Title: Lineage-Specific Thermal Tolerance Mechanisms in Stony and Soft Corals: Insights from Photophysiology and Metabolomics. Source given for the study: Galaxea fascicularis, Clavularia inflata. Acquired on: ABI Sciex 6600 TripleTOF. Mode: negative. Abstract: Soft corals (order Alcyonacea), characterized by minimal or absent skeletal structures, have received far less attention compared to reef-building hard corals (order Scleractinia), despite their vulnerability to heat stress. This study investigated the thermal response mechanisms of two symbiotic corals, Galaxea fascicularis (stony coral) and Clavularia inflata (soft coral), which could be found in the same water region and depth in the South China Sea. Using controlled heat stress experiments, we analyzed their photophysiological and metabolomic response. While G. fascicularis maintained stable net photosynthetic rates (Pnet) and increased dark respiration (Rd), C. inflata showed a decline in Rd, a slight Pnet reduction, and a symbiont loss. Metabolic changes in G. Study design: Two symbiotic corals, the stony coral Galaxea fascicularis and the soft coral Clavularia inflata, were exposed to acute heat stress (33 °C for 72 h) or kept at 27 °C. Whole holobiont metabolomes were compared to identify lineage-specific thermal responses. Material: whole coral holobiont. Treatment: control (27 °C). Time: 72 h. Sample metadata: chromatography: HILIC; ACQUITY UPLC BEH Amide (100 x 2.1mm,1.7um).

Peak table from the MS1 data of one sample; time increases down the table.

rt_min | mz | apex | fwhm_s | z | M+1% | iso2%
0.20 | 100.999 | 1.1e7 | 9 | - | - | -
0.20 | 93.009 | 7.7e6 | 5 | - | - | -
0.24 | 122.000 | 6.6e6 | 8 | - | - | -
0.25 | 121.004 | 3.1e6 | 9 | - | - | -
0.27 | 85.006 | 1.7e6 | 3 | - | - | -
0.30 | 90.010 | 1.3e7 | 12 | - | - | -
0.30 | 100.999 | 1.2e7 | 9 | - | - | -
0.30 | 106.041 | 9.0e6 | 8 | - | - | -
0.30 | 99.020 | 8.2e6 | 9 | - | - | -
0.30 | 93.009 | 8.0e6 | 10 | - | - | -
0.31 | 79.030 | 3.8e6 | 9 | - | - | -
0.31 | 94.981 | 3.5e6 | 13 | - | - | -
0.31 | 112.999 | 3.1e6 | 6 | - | - | -
0.32 | 350.904 | 6.6e6 | 3 | - | - | -
0.33 | 413.396 | 1.2e7 | 3 | - | - | -
0.33 | 457.070 | 1.1e7 | 3 | - | - | -
0.33 | 116.923 | 1.1e7 | 3 | - | - | -
0.33 | 349.905 | 9.3e6 | 3 | - | - | -
0.33 | 459.046 | 9.0e6 | 3 | 2 | 52 | -
0.33 | 284.067 | 8.5e6 | 2 | - | - | -
0.33 | 416.391 | 8.2e6 | 3 | - | - | -
0.33 | 348.907 | 7.9e6 | 3 | - | - | -
0.33 | 458.047 | 7.7e6 | 3 | 2 | 57 | -
0.33 | 763.194 | 7.5e6 | 3 | - | - | -
0.33 | 460.044 | 6.0e6 | 3 | - | - | -
0.33 | 481.035 | 5.5e6 | 3 | 2 | 39 | -
0.33 | 455.073 | 5.4e6 | 3 | - | - | -
0.33 | 485.190 | 4.8e6 | 3 | - | - | -
0.33 | 480.037 | 4.8e6 | 3 | 2 | 39 | -
0.33 | 510.015 | 4.7e6 | 3 | 2 | 46 | -
0.33 | 750.833 | 4.6e6 | 3 | - | - | -
0.33 | 394.905 | 4.6e6 | 3 | - | - | -
0.33 | 417.886 | 4.6e6 | 3 | - | - | -
0.33 | 402.005 | 4.4e6 | 3 | - | - | -
0.33 | 346.941 | 2.6e6 | 3 | - | - | -
0.33 | 432.880 | 2.3e6 | 3 | - | - | -
0.33 | 508.018 | 2.2e6 | 3 | - | - | -
0.33 | 479.037 | 2.2e6 | 3 | - | - | -
0.33 | 482.035 | 2.2e6 | 3 | - | - | -
0.34 | 319.690 | 2.9e6 | 2 | - | - | -
0.34 | 86.000 | 2.7e6 | 4 | - | - | -
0.34 | 422.069 | 2.6e6 | 3 | - | - | -
0.34 | 320.354 | 1.6e6 | 3 | - | - | -
0.35 | 279.062 | 1.2e7 | 3 | - | - | -
0.35 | 905.321 | 1.2e7 | 3 | - | - | -
0.35 | 236.070 | 1.1e7 | 3 | - | - | -
0.35 | 508.158 | 9.8e6 | 3 | - | - | -
0.35 | 335.089 | 9.1e6 | 2 | - | - | -
0.35 | 397.116 | 7.2e6 | 2 | - | - | -
0.35 | 504.162 | 6.1e6 | 3 | - | - | -
0.35 | 485.168 | 4.2e6 | 3 | - | - | -
0.35 | 246.052 | 3.9e6 | 3 | - | - | -
0.35 | 365.099 | 3.6e6 | 3 | - | - | -
0.36 | 320.078 | 1.2e7 | 3 | - | - | -
0.36 | 563.200 | 8.9e6 | 2 | - | - | -
0.36 | 343.105 | 8.5e6 | 3 | - | - | -
0.36 | 202.014 | 8.2e6 | 3 | - | - | -
0.36 | 123.009 | 8.1e6 | 7 | - | - | -
0.36 | 402.131 | 7.6e6 | 3 | - | - | -
0.36 | 248.973 | 6.4e6 | 3 | - | - | -
0.36 | 516.162 | 5.8e6 | 3 | - | - | -
0.36 | 424.136 | 5.4e6 | 3 | - | - | -
0.36 | 205.026 | 5.3e6 | 3 | - | - | -
0.36 | 234.041 | 5.3e6 | 3 | - | - | -
0.36 | 255.062 | 5.2e6 | 4 | - | - | -
0.36 | 376.115 | 4.9e6 | 5 | - | - | -
0.36 | 399.229 | 4.3e6 | 5 | - | - | -
0.36 | 157.026 | 4.3e6 | 5 | - | - | -
0.36 | 527.179 | 3.4e6 | 3 | - | - | -
0.36 | 315.062 | 3.2e6 | 3 | - | - | -
0.36 | 641.210 | 2.5e6 | 4 | - | - | -
0.36 | 79.957 | 2.1e6 | 4 | - | - | -
0.38 | 203.046 | 1.2e7 | 2 | - | - | -
0.38 | 218.057 | 1.2e7 | 4 | - | - | -
0.38 | 730.258 | 1.1e7 | 3 | - | - | -
0.38 | 464.168 | 1.1e7 | 3 | - | - | -
0.38 | 373.104 | 9.9e6 | 3 | - | - | -
0.38 | 691.247 | 9.9e6 | 3 | - | - | -
0.38 | 238.072 | 9.5e6 | 3 | - | - | -
0.38 | 240.088 | 9.2e6 | 3 | - | - | -
0.38 | 159.020 | 8.8e6 | 4 | - | - | -
0.38 | 296.088 | 7.7e6 | 3 | - | - | -
0.38 | 677.231 | 7.5e6 | 3 | - | - | -
0.38 | 348.084 | 7.4e6 | 3 | - | - | -
0.38 | 716.243 | 7.1e6 | 3 | - | - | -
0.38 | 390.131 | 7.1e6 | 4 | - | - | -
0.38 | 492.163 | 6.2e6 | 4 | - | - | -
0.38 | 532.158 | 6.1e6 | 3 | - | - | -
0.38 | 481.092 | 6.0e6 | 3 | - | - | -
0.38 | 520.158 | 5.9e6 | 3 | - | - | -
0.38 | 222.041 | 5.8e6 | 3 | - | - | -
0.38 | 617.211 | 5.6e6 | 3 | - | - | -
0.38 | 473.134 | 5.3e6 | 5 | - | - | -
0.38 | 173.046 | 5.2e6 | 3 | - | - | -
0.38 | 500.142 | 4.9e6 | 3 | - | - | -
0.38 | 470.157 | 4.9e6 | 4 | - | - | -
0.38 | 181.051 | 4.7e6 | 2 | - | - | -
0.38 | 470.255 | 4.0e6 | 3 | - | - | -
0.38 | 382.116 | 3.9e6 | 7 | - | - | -
0.38 | 230.057 | 3.5e6 | 5 | - | - | -
